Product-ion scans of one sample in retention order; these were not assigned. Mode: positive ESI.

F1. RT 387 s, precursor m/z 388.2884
  149.0260,38
  256.8829,38
  263.3288,47
  299.0670,39
  327.1118,39
  344.8945,41
  353.2072,57
  369.1839,53
  385.3544,42
  388.2869,999

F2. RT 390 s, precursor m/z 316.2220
  215.8952,379
  225.1240,557
  235.0930,544
  243.1303,455
  250.8702,392
  255.0930,999
  280.2322,632
  281.0687,443
  284.9292,417
  314.3491,430

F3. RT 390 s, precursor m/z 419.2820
  217.1146,17
  293.0456,18
  293.1471,17
  335.1979,104
  353.2071,152
  354.1978,25
  356.3651,15
  371.2141,194
  372.2156,25
  419.2837,999

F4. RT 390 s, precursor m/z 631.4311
  319.2305,199
  335.1924,786
  336.1939,190
  353.2036,999
  354.1987,208
  371.2165,997
  372.2216,466
  582.1318,96
  629.4010,96
  631.4298,640

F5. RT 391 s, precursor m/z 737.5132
  260.2039,21
  267.0764,20
  313.2825,27
  478.6949,20
  507.3655,27
  508.3879,21
  633.3349,23
  719.4337,21
  735.3660,24
  737.5109,999

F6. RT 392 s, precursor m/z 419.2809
  167.0411,57
  219.0727,47
  335.1967,73
  353.2068,241
  354.1960,45
  371.2155,56
  372.2199,70
  399.1956,42
  416.7535,47
  419.2816,999

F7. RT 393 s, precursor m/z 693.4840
  313.2779,33
  343.2000,24
  444.1668,24
  467.3723,34
  564.7352,26
  582.3164,23
  599.5319,27
  606.2937,23
  691.5865,23
  693.4866,999

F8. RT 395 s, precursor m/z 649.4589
  374.0151,21
  449.5028,19
  467.0925,21
  499.1174,20
  540.9456,20
  559.1093,19
  588.4084,20
  647.4287,21
  647.6793,20
  649.4595,999

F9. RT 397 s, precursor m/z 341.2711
  175.1030,64
  230.1927,68
  232.0340,60
  254.9510,57
  262.8946,104
  301.1320,62
  322.8942,66
  331.2290,60
  338.2734,62
  341.2730,999

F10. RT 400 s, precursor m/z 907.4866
  264.9789,114
  282.9911,132
  333.1814,99
  369.2001,375
  387.2050,124
  577.2376,357
  651.2469,181
  749.3411,106
  905.4707,253
  907.4855,999

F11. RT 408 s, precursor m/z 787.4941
  184.0753,638
  210.9781,597
  339.2845,999
  465.3032,525
  617.5313,515
  731.4286,494
  765.5001,474
  769.5057,474
  784.5009,680
  785.4797,566

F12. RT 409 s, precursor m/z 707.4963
  255.1592,66
  407.2307,73
  452.1963,83
  475.8123,63
  622.0197,95
  661.2446,66
  704.4583,76
  705.1570,68
  705.4816,88
  707.5005,999

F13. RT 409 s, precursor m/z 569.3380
  182.0107,96
  280.0970,98
  309.2165,127
  345.1668,109
  421.2029,96
  435.7300,96
  450.2600,96
  566.3736,158
  567.3451,207
  569.3342,999

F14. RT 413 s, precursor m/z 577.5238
  199.9144,40
  261.0271,35
  268.0670,37
  269.9698,49
  278.9247,37
  380.1614,33
  402.0630,34
  427.0448,39
  575.4197,999
  577.5246,110

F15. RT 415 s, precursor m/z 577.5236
  277.1284,83
  309.9007,85
  413.8047,73
  426.2153,67
  458.3032,69
  475.0617,75
  484.6828,71
  532.1747,71
  575.4190,999
  577.5215,172

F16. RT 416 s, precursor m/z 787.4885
  195.0113,220
  210.9701,285
  339.2274,230
  468.1953,220
  475.2212,634
  531.2478,549
  613.4845,440
  769.5036,430
  785.3920,330
  787.4897,999

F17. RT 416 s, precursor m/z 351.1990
  189.0504,154
  209.0555,401
  227.0644,999
  232.0631,103
  245.0740,945
  263.0850,330
  266.1500,150
  270.1689,223
  301.1101,291
  313.2802,111

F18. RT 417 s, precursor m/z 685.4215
  211.1006,17
  228.0603,16
  239.2441,16
  313.2817,28
  429.1753,98
  430.1913,28
  497.3136,128
  498.3107,29
  523.3655,15
  685.4225,999

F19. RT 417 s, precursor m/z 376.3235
  198.8972,183
  221.0410,253
  233.9021,240
  259.0740,190
  268.9235,177
  313.6601,285
  340.8812,196
  345.7474,202
  356.7382,272
  376.3199,999

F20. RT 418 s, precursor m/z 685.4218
  232.0825,25
  249.0963,28
  313.2729,36
  426.7945,24
  429.1728,47
  497.3105,202
  523.3584,31
  531.3368,25
  681.4347,24
  685.4214,999

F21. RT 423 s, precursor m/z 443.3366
  246.9780,157
  247.1283,179
  259.1664,179
  264.0638,185
  330.1162,266
  349.7534,174
  353.2338,239
  397.1316,163
  403.6752,168
  443.3412,999

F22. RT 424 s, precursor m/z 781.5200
  282.9742,242
  326.2361,260
  398.2376,254
  511.2960,321
  587.4719,315
  588.3466,297
  595.2784,248
  649.0728,242
  779.4885,545
  781.5209,999

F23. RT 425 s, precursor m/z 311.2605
  163.0285,154
  219.1104,224
  228.9371,218
  229.8833,186
  238.1228,186
  242.0341,166
  280.9084,192
  282.9206,243
  290.8998,166
  311.2603,999

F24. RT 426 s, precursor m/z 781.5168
  239.0385,199
  258.0695,226
  376.7198,292
  450.1924,221
  511.3057,270
  545.2090,193
  721.3499,287
  761.5044,210
  779.5010,513
  781.5224,999

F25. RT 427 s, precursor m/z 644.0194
  298.0977,255
  315.1860,241
  336.4001,269
  517.7884,282
  570.5168,262
  571.2174,241
  607.3772,255
  631.6676,241
  641.3928,289
  644.0189,999

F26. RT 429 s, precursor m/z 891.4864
  314.2813,204
  353.2107,239
  577.2494,350
  578.2419,207
  617.2315,282
  855.5032,221
  887.4561,393
  888.4548,236
  889.4795,888
  891.4807,999

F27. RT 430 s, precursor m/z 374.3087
  235.8755,131
  258.0387,75
  263.1324,70
  280.1717,97
  286.9449,75
  303.0932,111
  318.0103,78
  321.3779,125
  331.2058,75
  374.3086,999

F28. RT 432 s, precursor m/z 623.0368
  289.9477,189
  351.9658,237
  393.9734,361
  413.9790,258
  455.9915,206
  475.9980,237
  477.9985,355
  540.0096,999
  558.0229,266
  623.0392,980

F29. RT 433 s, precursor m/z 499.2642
  307.1626,618
  309.1798,393
  325.1737,791
  330.2110,612
  335.1945,716
  343.1882,791
  353.2006,999
  363.1965,329
  371.2171,745
  418.7365,624

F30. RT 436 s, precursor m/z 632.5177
  272.2647,534
  324.2504,556
  342.2645,590
  356.2871,488
  361.7038,522
  387.2848,681
  578.4896,999
  596.3054,488
  596.4863,885
  614.5106,704

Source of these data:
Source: Cyanobacteria
Mass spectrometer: microTOF LC
Preparation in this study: Crude extracts and 75% and 100% MeOH fractions after C8 chromatography; analysed by LC-MS on a microTOF LC instrument.
Setting: freshwater
Method: microTOF LC
Material: culture extract
Data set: Freshwater Cyanobacteria Crudes and Fractions University of Hawaii at Manoa
